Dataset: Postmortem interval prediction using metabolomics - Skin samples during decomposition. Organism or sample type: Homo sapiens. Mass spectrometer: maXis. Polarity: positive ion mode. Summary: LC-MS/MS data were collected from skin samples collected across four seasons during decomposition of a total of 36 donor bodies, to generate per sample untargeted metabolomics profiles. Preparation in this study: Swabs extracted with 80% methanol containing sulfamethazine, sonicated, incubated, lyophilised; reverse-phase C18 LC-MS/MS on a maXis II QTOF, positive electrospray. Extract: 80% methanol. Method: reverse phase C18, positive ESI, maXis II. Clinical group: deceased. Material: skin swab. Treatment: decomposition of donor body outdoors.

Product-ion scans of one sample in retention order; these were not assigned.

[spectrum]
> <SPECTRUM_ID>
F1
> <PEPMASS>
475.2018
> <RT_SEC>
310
mass/charge  Abund
117.0666  12
149.0239  33
149.0619  13
150.0162  12
163.0742  100
164.0630  14
194.0912  16
194.1651  15
228.1904  15
233.0141  13
235.0698  13
238.1180  15
249.7613  16
250.1407  13
261.1153  15
289.1291  22
295.1049  17
306.1540  12
311.1546  12
347.0518  14
473.2579  28
475.2070  36

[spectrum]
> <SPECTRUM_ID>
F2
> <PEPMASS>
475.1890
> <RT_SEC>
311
mass/charge  Abund
105.0378  21
157.0836  15
163.0335  14
163.0741  100
181.1081  13
221.1177  28
233.0666  14
247.0896  19
253.0891  12
261.1301  12
262.1130  13
265.0755  11
267.0814  13
295.0986  19
303.0796  13
361.1342  12
370.1328  14
377.2429  12
408.1758  12
415.0944  13
441.2952  18
451.1962  13

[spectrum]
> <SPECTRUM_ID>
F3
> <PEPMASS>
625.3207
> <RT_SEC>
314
mass/charge  Abund
134.1066  4
165.0912  6
171.1042  5
219.1049  4
227.1298  7
249.1043  5
278.2104  6
297.2341  5
309.2628  4
311.0842  5
337.1031  11
339.2371  5
379.1867  4
433.9718  4
435.8864  5
437.1851  14
437.2245  23
439.2382  4
621.9474  4
622.0134  16
623.0369  14
625.3284  100

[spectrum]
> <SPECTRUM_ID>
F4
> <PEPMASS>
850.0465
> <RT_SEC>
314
mass/charge  Abund
95.0874  9
134.0541  9
181.1054  9
273.1596  9
351.1240  10
358.1894  10
359.9375  9
361.1456  10
384.1980  11
411.8991  9
455.2782  10
460.9955  9
486.2666  10
566.9497  11
594.2380  9
655.9741  10
675.9152  20
675.9875  23
808.0018  100
808.0776  10
808.9875  17
850.0552  48

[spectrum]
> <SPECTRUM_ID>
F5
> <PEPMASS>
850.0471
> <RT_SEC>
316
mass/charge  Abund
98.0141  12
167.0869  14
213.1056  13
236.9489  15
251.1398  13
262.1481  13
299.9304  21
303.1931  14
317.1707  14
319.8712  14
383.2001  14
428.9907  16
450.2648  13
675.8264  14
675.9539  15
676.0035  16
681.4254  15
786.3854  16
807.9292  26
807.9943  100
808.9615  19
850.0499  46

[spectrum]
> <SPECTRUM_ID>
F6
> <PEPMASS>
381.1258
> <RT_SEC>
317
mass/charge  Abund
125.1018  9
131.0521  7
191.0918  5
192.1459  9
195.0048  5
221.1900  8
229.0362  7
245.1573  7
252.1662  6
259.1672  7
298.1736  6
309.1914  6
318.1917  4
321.2292  10
323.1342  6
325.1364  7
345.1883  6
364.2485  6
365.2084  4
379.1739  8
379.2145  7
381.1227  100

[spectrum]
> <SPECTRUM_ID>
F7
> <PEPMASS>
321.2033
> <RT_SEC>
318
mass/charge  Abund
95.0880  39
123.1173  34
151.0852  37
163.0991  25
182.0483  35
201.1212  26
201.1561  30
207.1474  51
222.0861  27
237.0912  30
241.0945  26
241.2766  40
242.1674  27
259.1206  29
272.0960  30
283.2795  49
284.2878  31
285.0531  34
304.1886  31
319.1159  27
319.1580  29
319.2967  100

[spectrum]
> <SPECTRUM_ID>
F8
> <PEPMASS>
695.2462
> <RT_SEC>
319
mass/charge  Abund
93.0654  4
181.0833  5
197.0981  5
318.2983  8
321.1205  5
335.1724  5
335.2215  5
337.0516  4
337.1031  25
337.2480  5
338.0773  6
351.2215  6
380.0004  4
381.1287  100
382.0958  10
382.1318  30
382.2279  4
383.1338  5
383.2062  5
395.1515  5
395.1744  5
693.4118  5

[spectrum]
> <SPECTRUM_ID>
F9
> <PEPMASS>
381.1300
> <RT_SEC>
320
mass/charge  Abund
89.0624  8
105.0305  6
139.0908  8
195.0729  8
197.1680  5
211.0932  5
214.0457  5
223.0509  5
241.1133  5
249.0584  5
262.1150  5
263.0844  4
267.1190  5
274.1528  6
314.1702  5
339.2174  5
342.1008  4
347.2014  4
363.1796  8
379.2003  6
379.2622  4
381.1249  100

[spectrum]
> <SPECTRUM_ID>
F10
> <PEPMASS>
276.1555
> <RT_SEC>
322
mass/charge  Abund
105.0335  34
121.0514  5
136.0886  8
141.1197  10
149.0493  9
154.1222  20
197.0066  8
217.1689  6
252.9962  7
257.1800  5
260.1671  4
274.2478  4
274.2917  4
276.1549  100

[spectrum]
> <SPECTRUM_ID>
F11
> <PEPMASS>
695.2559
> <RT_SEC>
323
mass/charge  Abund
83.0537  4
181.0636  4
299.1450  5
322.2126  4
333.2065  5
337.0651  11
337.1018  31
338.1124  9
365.1298  5
366.1450  5
379.0249  4
379.1154  32
379.2190  4
380.1209  12
381.1292  100
382.1331  27
383.1527  4
383.2570  4
399.1787  5
401.0859  4
401.1744  4
451.2467  4

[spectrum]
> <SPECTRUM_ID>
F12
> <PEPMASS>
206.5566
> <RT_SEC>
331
mass/charge  Abund
105.0343  100
106.0313  37
160.0778  9
160.9992  10
163.0677  11
178.9787  7
179.0063  23
197.0105  14

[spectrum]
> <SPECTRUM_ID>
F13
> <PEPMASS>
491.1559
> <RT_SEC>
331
mass/charge  Abund
105.0333  48
106.0168  18
106.0385  18
149.0575  78
183.0902  22
197.0089  22
203.1460  24
215.0097  24
227.1155  27
242.1083  19
283.1370  24
285.0637  30
305.1677  17
334.0918  100
335.1001  20
345.0373  24
345.0795  22
353.2025  30
371.0883  57
473.3010  24
475.0950  78
476.1153  26

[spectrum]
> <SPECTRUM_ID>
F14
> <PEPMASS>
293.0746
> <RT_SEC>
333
mass/charge  Abund
89.9161  4
149.0592  9
161.0864  6
163.1476  4
165.0950  4
177.0912  4
177.1583  4
191.1046  4
195.0589  4
213.0473  4
248.1944  4
257.1713  3
277.1073  2
277.1691  4
277.2190  3
291.1599  6
291.1934  5
293.0768  100

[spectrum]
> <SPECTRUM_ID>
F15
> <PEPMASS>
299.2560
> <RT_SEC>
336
mass/charge  Abund
95.0892  99
97.1016  92
127.1117  39
155.1443  50
165.1272  67
171.0584  47
189.1717  42
235.1567  61
239.2471  42
240.1385  42
245.2053  52
246.2180  38
253.2373  38
257.2399  48
263.2226  100
264.2323  53
275.2571  61
279.1563  38
279.1937  58
279.2274  77
297.2337  47
297.2539  69

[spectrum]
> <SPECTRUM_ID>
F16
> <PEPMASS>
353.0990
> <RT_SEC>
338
mass/charge  Abund
105.0397  28
107.0880  17
113.0973  17
149.0759  15
189.1155  16
209.1688  15
233.0840  75
234.0721  14
278.1659  14
293.1102  17
295.1393  17
299.1183  16
301.2490  17
313.1929  19
314.2932  17
315.2319  20
331.2823  14
333.2553  19
337.3717  22
351.2141  29
351.2587  14
353.0949  100

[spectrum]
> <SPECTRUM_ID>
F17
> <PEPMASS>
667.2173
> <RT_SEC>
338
mass/charge  Abund
110.0986  7
129.1026  7
146.0889  8
247.0825  7
337.1010  100
338.1066  28
338.1622  7
351.1124  10
353.0847  11
353.1602  20
354.1155  9
365.1432  9
371.2112  9
372.2014  8
373.2244  9
382.2204  8
391.2134  9
511.1490  13
512.1420  8
615.3638  8
648.4016  9
665.2406  7

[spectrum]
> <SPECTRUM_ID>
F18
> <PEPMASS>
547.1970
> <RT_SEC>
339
mass/charge  Abund
121.0927  3
180.1379  3
233.0399  4
233.0767  23
234.0799  5
247.0286  4
262.0942  3
335.2177  3
337.1018  100
337.2359  8
338.1181  16
423.1345  6
544.2560  3
545.0969  6
545.1840  26
545.2349  4
545.3265  4

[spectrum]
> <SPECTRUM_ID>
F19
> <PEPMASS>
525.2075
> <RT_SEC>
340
mass/charge  Abund
105.0393  5
149.0599  15
187.1201  5
191.0677  12
193.0988  5
253.1003  6
261.0805  6
261.0961  8
261.1157  6
269.0795  10
276.2432  5
283.1389  6
305.0753  6
305.1064  11
347.2707  5
375.1124  5
403.1590  10
409.1140  5
410.1071  11
510.7406  5
522.3803  6
525.2097  100

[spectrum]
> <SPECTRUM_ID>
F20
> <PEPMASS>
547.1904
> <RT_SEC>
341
mass/charge  Abund
145.0873  3
211.0934  4
233.0499  5
233.0842  4
334.1778  3
337.0328  3
337.1016  100
337.2351  3
338.1085  19
339.1101  3
349.1772  4
355.1179  4
545.1503  6
545.1905  4
545.3622  12

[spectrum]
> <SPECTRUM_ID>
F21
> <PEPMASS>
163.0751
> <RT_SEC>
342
mass/charge  Abund
105.0317  22
163.0727  100

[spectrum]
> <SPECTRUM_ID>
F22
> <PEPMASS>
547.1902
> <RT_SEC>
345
mass/charge  Abund
171.0980  5
182.1580  7
189.0562  5
220.1218  8
221.1274  7
225.0923  5
233.0807  13
245.1059  5
255.2198  5
265.0996  5
286.2391  5
309.1272  6
337.1034  100
337.2393  9
338.1068  31
347.2050  5
361.2389  5
407.1698  6
457.0473  7
473.2372  6
545.1741  5
545.3515  12

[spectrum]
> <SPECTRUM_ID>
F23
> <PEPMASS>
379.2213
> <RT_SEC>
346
mass/charge  Abund
93.0703  27
175.0155  100
176.0211  36
179.1033  22
193.0211  42
197.0452  27
230.9696  21
245.2300  24
249.0568  21
249.0887  70
253.0385  20
270.0846  24
273.2494  26
281.2187  19
305.1503  19
306.1381  19
307.0355  23
323.1634  78
361.2761  26
362.1905  23
377.1422  30
377.1942  29

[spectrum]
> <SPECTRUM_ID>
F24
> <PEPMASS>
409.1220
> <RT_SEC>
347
mass/charge  Abund
79.0566  6
97.0175  5
105.0681  10
139.1413  8
143.1108  6
155.0160  7
199.0912  5
205.0983  5
207.1347  6
213.1250  6
229.1635  5
263.1612  6
280.1830  6
295.2227  5
299.1611  5
303.1873  6
327.1122  6
359.1002  5
391.3398  6
392.2739  5
407.1474  6
409.1228  100

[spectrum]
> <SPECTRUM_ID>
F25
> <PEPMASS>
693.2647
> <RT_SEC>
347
mass/charge  Abund
127.1519  28
148.0902  24
163.0798  25
184.0697  29
193.1183  24
209.1280  30
232.1167  21
277.2225  29
293.2072  21
331.1733  33
337.1178  77
351.0968  49
351.1291  38
365.0934  41
365.1375  100
366.1382  28
381.0742  33
381.1073  21
381.1923  36
433.1632  22
482.2764  24
691.3184  35

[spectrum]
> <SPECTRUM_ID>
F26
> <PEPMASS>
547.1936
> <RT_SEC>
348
mass/charge  Abund
123.0813  4
163.0744  4
193.0019  4
207.1059  3
215.0264  4
233.0752  15
233.1020  4
234.0750  3
255.2258  4
335.2066  4
337.0117  3
337.1056  100
338.1049  17
342.2126  3
356.2234  4
357.1960  3
361.1349  4
371.2292  5
377.3148  3
394.1893  3
530.2866  3
545.3061  10

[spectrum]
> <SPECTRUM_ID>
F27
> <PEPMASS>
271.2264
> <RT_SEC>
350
mass/charge  Abund
93.0738  53
95.0830  100
97.1041  33
109.1067  35
111.0701  36
124.1190  47
125.0956  34
131.1087  38
137.1357  36
139.0735  34
149.0210  40
149.0569  34
153.1310  35
161.1321  40
165.0893  38
170.1301  33
189.1125  34
207.1869  36
210.1397  34
235.2086  51
251.2040  37
254.2243  38

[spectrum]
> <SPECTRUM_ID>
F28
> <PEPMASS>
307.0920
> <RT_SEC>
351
mass/charge  Abund
99.0754  2
105.0374  4
106.0416  2
135.0697  2
163.0744  22
164.0010  2
164.0508  2
164.0833  2
165.0888  2
175.1034  3
177.0811  2
185.0472  2
193.1447  2
242.1259  2
247.1488  2
286.1414  2
290.2149  2
291.1632  3
291.1926  4
305.1294  2
305.2228  2
307.0895  100

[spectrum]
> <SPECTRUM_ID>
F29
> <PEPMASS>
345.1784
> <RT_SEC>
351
mass/charge  Abund
105.0355  45
106.0325  5
121.1026  11
163.0308  11
163.0748  100
164.0812  19
165.0617  4
188.1426  8
193.1363  7
216.0387  5
219.1930  6
289.1020  9
290.1245  4
291.2093  4
291.2338  4
307.2611  4
325.9646  6
327.1747  3
327.2498  4
345.1743  56

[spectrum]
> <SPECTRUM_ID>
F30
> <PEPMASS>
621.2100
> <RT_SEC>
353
mass/charge  Abund
87.0436  8
89.0511  7
208.9686  6
253.1274  6
264.1156  7
279.0520  7
305.1074  8
307.2245  13
319.2363  8
336.9861  7
337.0375  15
337.0990  100
338.0764  9
338.1113  19
340.1519  6
353.0198  9
363.1716  8
419.1568  9
436.2715  7
458.9465  8
613.3481  8
618.3846  6

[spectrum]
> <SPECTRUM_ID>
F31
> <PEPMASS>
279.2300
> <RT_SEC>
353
mass/charge  Abund
95.0880  100
121.1106  18
136.1595  14
153.0933  26
164.1373  10
165.1165  19
171.1447  17
181.1151  21
191.0811  27
205.0836  18
207.1245  18
220.2135  55
233.2301  18
243.2213  22
249.1860  14
251.2373  15
261.1684  15
261.2303  16
263.1863  25
263.2480  26
277.1801  20
277.2297  23

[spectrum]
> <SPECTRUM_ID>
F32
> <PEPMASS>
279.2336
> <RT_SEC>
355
mass/charge  Abund
93.0671  28
98.0944  26
105.0362  39
109.1042  100
123.1149  39
137.1317  49
143.0876  25
153.0790  27
159.1130  25
161.1252  27
162.1250  23
163.1124  28
163.1484  23
165.1700  30
173.1299  24
187.1187  26
195.1351  27
209.1515  35
215.1783  24
219.2112  24
223.1796  40
227.1728  25

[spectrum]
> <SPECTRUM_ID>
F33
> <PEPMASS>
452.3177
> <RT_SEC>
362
mass/charge  Abund
145.1227  69
146.1250  11
155.0705  37
157.0698  10
163.1320  41
217.0758  13
217.1052  25
218.1114  17
255.1189  9
255.1616  28
273.1649  100
291.1867  39
317.0987  14
317.1446  27
317.1934  73
318.1990  20
435.2992  90
436.2865  23
436.3019  29
437.3067  9
450.3374  9
452.3146  68

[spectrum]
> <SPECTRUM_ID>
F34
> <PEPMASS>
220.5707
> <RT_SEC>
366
mass/charge  Abund
105.0348  91
163.0764  100
164.0735  18
197.0180  16
203.1030  17

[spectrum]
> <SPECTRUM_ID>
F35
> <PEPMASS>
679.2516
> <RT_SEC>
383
mass/charge  Abund
337.1019  41
338.1045  10
365.1336  100
366.1354  20
677.4335  5

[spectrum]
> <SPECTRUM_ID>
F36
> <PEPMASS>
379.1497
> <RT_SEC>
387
mass/charge  Abund
133.0667  4
159.1097  5
163.0714  7
169.0631  5
189.0452  4
195.1192  10
234.0793  5
239.1787  5
245.1559  6
257.1435  4
261.2303  3
277.1644  5
279.1233  4
333.1520  4
333.2577  4
341.2210  4
356.1895  5
360.3156  8
363.3019  5
377.2808  4
377.3216  4
379.1455  100

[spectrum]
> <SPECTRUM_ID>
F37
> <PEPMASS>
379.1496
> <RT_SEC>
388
mass/charge  Abund
165.0976  75
167.0820  33
195.1109  53
204.0241  66
233.0680  37
243.1690  45
256.9952  42
300.2026  34
319.2191  28
321.1310  37
337.2087  27
341.1875  67
343.2289  59
351.6974  62
360.2272  96
363.3208  32
371.1991  39
376.0456  27
377.1960  67
377.2192  54
377.2526  100
377.3355  45

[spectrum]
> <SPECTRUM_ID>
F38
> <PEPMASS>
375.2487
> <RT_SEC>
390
mass/charge  Abund
89.0618  5
149.0447  13
149.0641  13
163.0765  14
166.0816  6
195.1334  5
197.0195  4
211.0013  7
224.1112  7
237.1330  6
239.1070  5
241.0626  7
245.1561  5
262.1736  5
271.2896  5
315.0963  8
319.2139  8
333.0767  5
335.1644  8
342.2100  5
373.2292  7
375.2444  100

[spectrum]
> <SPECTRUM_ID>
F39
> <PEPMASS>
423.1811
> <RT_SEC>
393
mass/charge  Abund
85.1044  9
89.0556  8
127.1501  8
133.0809  26
161.1355  10
163.0659  9
177.1117  14
183.2085  9
194.1991  9
217.1448  8
238.0512  9
239.1215  15
239.1472  39
253.1904  8
285.0429  13
293.1082  11
310.1140  11
377.2575  10
405.2515  11
421.2944  13
421.3472  36
423.1858  100

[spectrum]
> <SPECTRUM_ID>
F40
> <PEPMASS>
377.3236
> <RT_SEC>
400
mass/charge  Abund
85.1047  4
89.0618  15
90.0531  7
107.0633  6
111.1227  4
113.1320  11
133.0876  10
149.0642  4
151.0940  4
177.0707  4
177.1107  26
195.0302  4
195.1192  86
196.1179  6
210.1416  4
227.2392  4
271.2643  7
319.2716  4
333.2704  5
363.2196  4
363.3062  6
377.3210  100

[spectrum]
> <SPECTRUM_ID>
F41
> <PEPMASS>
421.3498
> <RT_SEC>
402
mass/charge  Abund
89.0637  15
99.1182  8
127.1515  8
133.0434  6
133.0688  7
133.0901  16
151.0974  7
171.0653  5
177.1084  15
183.2107  11
221.1370  7
239.1164  9
239.1482  90
240.1527  16
271.2722  6
311.1697  5
315.2919  8
333.2985  6
336.1936  6
378.3295  5
403.3163  5
421.3448  100

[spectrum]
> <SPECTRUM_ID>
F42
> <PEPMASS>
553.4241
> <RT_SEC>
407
mass/charge  Abund
133.0458  9
133.0879  57
135.0930  11
175.0912  10
177.0782  10
177.1066  31
178.1186  9
180.9891  24
183.1959  11
183.2157  10
214.1389  8
221.1221  13
227.2395  15
265.1717  10
267.1821  9
271.2532  16
283.1770  10
315.2812  34
371.2288  44
423.1880  8
423.2417  22
553.4233  100

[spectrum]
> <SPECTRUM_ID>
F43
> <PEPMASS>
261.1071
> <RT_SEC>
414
mass/charge  Abund
133.0668  3
245.2434  8
261.1077  100

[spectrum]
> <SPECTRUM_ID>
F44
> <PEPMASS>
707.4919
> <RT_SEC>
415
mass/charge  Abund
305.1736  3
365.1346  100
366.1349  23
367.1599  3
414.2531  3
707.4871  90

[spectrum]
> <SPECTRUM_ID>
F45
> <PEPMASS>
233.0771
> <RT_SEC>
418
mass/charge  Abund
109.9196  5
226.1673  2
233.0748  100

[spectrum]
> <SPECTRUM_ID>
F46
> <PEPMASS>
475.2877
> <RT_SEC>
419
mass/charge  Abund
141.0169  8
159.0168  12
159.0992  6
169.0124  52
170.0198  11
187.0211  78
188.0216  6
197.0049  7
215.0181  58
216.0205  7
243.0821  26
270.9817  5
271.0790  100
272.0834  11
289.0828  8
299.0806  5
299.1471  20
300.1548  5
327.1422  21
328.1456  7
401.2177  19
473.3329  5

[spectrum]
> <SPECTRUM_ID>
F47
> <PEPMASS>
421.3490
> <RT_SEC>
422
mass/charge  Abund
90.0536  20
117.0819  20
133.0823  28
138.0482  27
180.9964  88
181.9925  21
189.1640  28
198.9903  23
209.0738  22
221.1406  20
237.0028  23
237.0629  20
239.1513  100
255.0487  22
271.2586  24
299.2459  35
326.2625  22
349.1213  24
367.1400  21
367.1818  22
381.0740  21
421.3436  63

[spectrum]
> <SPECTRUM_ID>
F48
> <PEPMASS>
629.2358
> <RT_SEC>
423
mass/charge  Abund
133.0866  3
177.1042  2
243.0949  2
261.1069  17
262.1100  4
287.0905  3
293.2133  2
294.2596  2
315.0834  2
325.1932  3
338.1096  3
408.9381  2
409.1233  16
410.1002  3
410.1404  3
507.2018  8
508.2016  3
553.2203  2
611.4480  2
611.4733  2
627.3976  2
629.2328  100

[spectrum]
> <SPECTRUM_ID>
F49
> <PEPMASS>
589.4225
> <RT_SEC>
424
mass/charge  Abund
125.0982  3
145.0435  3
145.1001  2
146.0924  3
149.0631  4
163.0393  2
163.0772  2
189.1606  3
191.0679  2
261.1052  3
274.9790  2
275.0760  3
283.1982  2
296.2280  2
400.3070  2
407.1858  2
409.2835  4
409.3464  32
410.3504  9
427.3518  2
569.4404  2
589.4283  100

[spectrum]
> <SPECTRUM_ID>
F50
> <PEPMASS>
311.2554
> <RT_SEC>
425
mass/charge  Abund
95.0859  67
97.1030  84
99.0344  87
139.0664  73
142.1691  82
167.1462  67
181.0877  84
199.1453  99
200.1651  75
209.1779  88
237.1512  88
252.2304  75
275.1982  70
275.2573  100
278.2214  79
293.2867  88
295.2001  75
308.9419  42

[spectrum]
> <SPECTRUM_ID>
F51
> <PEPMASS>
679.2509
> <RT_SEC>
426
mass/charge  Abund
337.1039  52
338.1077  14
365.1328  100
366.0591  4
366.1397  18
367.1339  6
677.4756  8

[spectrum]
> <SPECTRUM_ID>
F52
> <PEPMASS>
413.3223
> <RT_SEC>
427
mass/charge  Abund
98.0655  9
105.0345  10
105.0688  8
111.0859  8
112.0691  7
149.0653  10
155.0727  9
157.1019  7
161.0970  8
162.1288  12
175.1463  9
191.0894  7
191.1868  9
199.1401  8
233.0645  11
241.1774  9
275.2619  10
363.2494  8
378.3434  8
397.2633  8
411.3618  77
413.3204  100

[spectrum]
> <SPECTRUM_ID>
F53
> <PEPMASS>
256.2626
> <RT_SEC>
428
mass/charge  Abund
81.0750  6
111.0725  12
114.0687  6
139.1006  5
185.1851  8
196.1785  7
199.1558  5
211.1600  6
237.2183  10
239.1202  6
246.0173  4
256.2601  100

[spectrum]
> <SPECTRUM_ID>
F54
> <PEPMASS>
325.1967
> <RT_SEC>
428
mass/charge  Abund
127.0595  1
149.1374  4
156.9906  3
201.7706  2
211.1438  3
225.1090  4
269.1393  3
270.1329  4
295.1042  1
305.1750  3
306.2815  4
309.2916  3
323.1990  3
323.2833  5
325.1966  100

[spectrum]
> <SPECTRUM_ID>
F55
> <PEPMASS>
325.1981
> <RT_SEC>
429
mass/charge  Abund
105.0312  6
125.0570  6
159.1125  4
161.1206  4
167.1082  7
177.1617  1
203.1831  4
213.2070  4
233.0416  4
269.2208  4
285.2748  4
291.2667  4
307.2130  5
307.2638  3
309.2644  10
309.2945  5
317.1398  5
325.1942  100

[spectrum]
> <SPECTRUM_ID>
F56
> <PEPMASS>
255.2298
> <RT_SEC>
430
mass/charge  Abund
95.0820  11
124.0517  16
125.0984  17
139.1194  17
144.1086  11
153.1305  18
165.0943  14
167.1411  24
169.1268  10
171.1281  11
181.1574  15
185.1440  15
195.2135  15
196.1831  19
199.1648  16
205.0194  11
209.2059  12
219.2062  53
237.1732  27
237.2207  100
238.2204  27
255.2282  73

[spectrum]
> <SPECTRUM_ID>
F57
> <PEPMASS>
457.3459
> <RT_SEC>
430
mass/charge  Abund
95.0849  3
137.1268  3
139.1184  3
153.0933  3
163.1138  3
171.0967  3
175.1013  3
179.1333  4
216.1476  3
245.2038  3
245.2266  6
246.2321  4
261.1520  3
273.2106  3
325.2882  17
326.2956  6
369.3203  4
394.3080  5
396.2920  3
437.3459  3
455.3481  12
457.3421  100

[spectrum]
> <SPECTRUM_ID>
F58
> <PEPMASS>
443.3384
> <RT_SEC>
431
mass/charge  Abund
149.1432  17
171.0592  17
177.1057  13
180.0760  13
181.0908  13
191.1091  12
193.0525  14
239.2073  13
251.0975  12
266.2358  13
273.1712  13
276.1378  13
287.1919  13
365.3107  12
371.1442  13
397.3422  15
423.2771  18
425.1720  12
428.3003  14
441.3391  13
441.3911  16
443.3383  100

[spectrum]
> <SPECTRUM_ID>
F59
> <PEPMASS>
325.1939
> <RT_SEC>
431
mass/charge  Abund
132.9426  4
137.1379  5
144.1456  3
147.1086  5
181.1644  2
197.0886  3
228.1792  2
265.2642  6
269.1342  5
281.2863  3
299.1553  3
307.2274  4
308.2660  3
309.1904  2
323.1622  4
323.2232  2
323.2488  3
325.1972  100

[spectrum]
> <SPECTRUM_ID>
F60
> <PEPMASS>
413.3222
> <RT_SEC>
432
mass/charge  Abund
95.0344  4
95.0501  5
105.0653  3
113.0537  5
121.1019  4
155.0753  3
158.0716  4
188.1548  5
197.0805  3
206.0859  3
212.1556  3
228.1498  4
230.1557  3
285.1951  3
299.2552  4
311.1830  4
355.2710  4
364.1476  3
397.3420  6
398.3354  4
411.3593  21
413.3201  100

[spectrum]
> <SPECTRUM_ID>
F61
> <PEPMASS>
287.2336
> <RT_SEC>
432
mass/charge  Abund
111.1057  24
163.0939  23
163.1208  17
201.1674  16
203.1669  24
214.1627  11
223.1058  17
268.0572  17
269.2302  11
287.2300  100

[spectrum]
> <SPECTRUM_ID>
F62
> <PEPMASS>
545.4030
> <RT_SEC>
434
mass/charge  Abund
133.0853  10
141.1294  7
176.0924  7
187.1256  7
197.1272  7
227.1898  7
233.0540  8
243.0727  9
245.1539  7
269.2344  7
305.2176  8
311.1895  10
337.0793  15
337.1095  39
338.1092  22
389.3802  7
399.1732  17
465.3261  7
497.3826  8
527.4303  7
543.3610  10
545.4040  100

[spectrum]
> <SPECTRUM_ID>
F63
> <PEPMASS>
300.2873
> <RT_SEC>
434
mass/charge  Abund
86.0615  20
93.0593  8
123.1175  15
138.1407  14
172.9793  12
194.1388  10
199.1711  19
239.2437  15
240.1968  13
243.9319  7
247.2399  18
264.2473  17
282.2870  15
300.2853  100
